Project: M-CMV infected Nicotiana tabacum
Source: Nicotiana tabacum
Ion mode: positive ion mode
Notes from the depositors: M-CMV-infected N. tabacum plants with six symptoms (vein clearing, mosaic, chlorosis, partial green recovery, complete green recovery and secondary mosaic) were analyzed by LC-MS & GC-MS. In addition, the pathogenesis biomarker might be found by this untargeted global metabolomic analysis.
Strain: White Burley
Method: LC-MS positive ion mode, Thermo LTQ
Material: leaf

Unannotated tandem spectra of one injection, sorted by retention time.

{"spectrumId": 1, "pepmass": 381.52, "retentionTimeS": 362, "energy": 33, "mz": [259.51,309.26,312.98,337.35,363.08,366.24], "intensity": [11,22,19,13,100,23]}

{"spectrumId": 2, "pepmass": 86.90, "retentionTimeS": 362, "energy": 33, "mz": [86.10,86.89], "intensity": [7,100]}

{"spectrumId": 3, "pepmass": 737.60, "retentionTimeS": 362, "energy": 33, "mz": [338.33,383.44,395.67,413.29,458.03,465.40,474.35,481.61,482.51,493.51,495.29,508.28,511.44,536.49,557.55,558.22,576.89,577.83,605.78,623.81,644.62,663.00,663.88,664.79,669.16,689.37,690.71,691.36,694.63,700.92,704.72,705.54,708.72,718.79,719.79,720.75], "intensity": [15,19,20,16,18,21,20,81,30,28,32,14,16,18,100,17,17,16,15,15,20,31,45,15,32,22,31,24,32,21,28,46,24,30,47,40]}

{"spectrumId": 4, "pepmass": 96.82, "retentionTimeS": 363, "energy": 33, "mz": [95.84,96.86], "intensity": [100,22]}

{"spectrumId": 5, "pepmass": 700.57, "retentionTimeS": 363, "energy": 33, "mz": [429.27,683.40], "intensity": [7,100]}

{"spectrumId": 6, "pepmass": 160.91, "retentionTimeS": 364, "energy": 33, "mz": [127.98,128.95,143.08,144.07], "intensity": [7,100,5,4]}

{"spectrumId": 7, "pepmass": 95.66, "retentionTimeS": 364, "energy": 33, "mz": [95.03,95.89], "intensity": [14,100]}

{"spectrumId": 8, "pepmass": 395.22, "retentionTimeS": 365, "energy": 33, "mz": [152.97,264.22,264.95], "intensity": [100,6,24]}

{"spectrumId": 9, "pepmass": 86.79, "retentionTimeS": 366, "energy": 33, "mz": [86.00,86.92], "intensity": [4,100]}

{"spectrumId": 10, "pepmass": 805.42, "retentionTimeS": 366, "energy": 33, "mz": [320.03,377.80,394.98,409.32,430.46,496.48,500.04,503.06,519.50,520.68,521.59,522.63,523.46,524.61,525.53,547.44,548.70,549.53,573.55,611.21,646.96,658.80,660.06,663.10,670.92,671.55,721.39,727.68,728.66,747.77,748.92,758.19,759.01,782.79,786.23,789.19], "intensity": [7,6,13,10,5,7,9,6,41,100,48,44,33,19,58,22,16,8,6,9,8,6,7,6,17,5,9,5,6,8,6,6,7,5,34,6]}

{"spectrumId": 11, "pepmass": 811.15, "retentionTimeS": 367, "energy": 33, "mz": [417.28], "intensity": [100]}

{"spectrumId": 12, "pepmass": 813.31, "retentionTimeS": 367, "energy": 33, "mz": [417.45,418.41], "intensity": [100,21]}
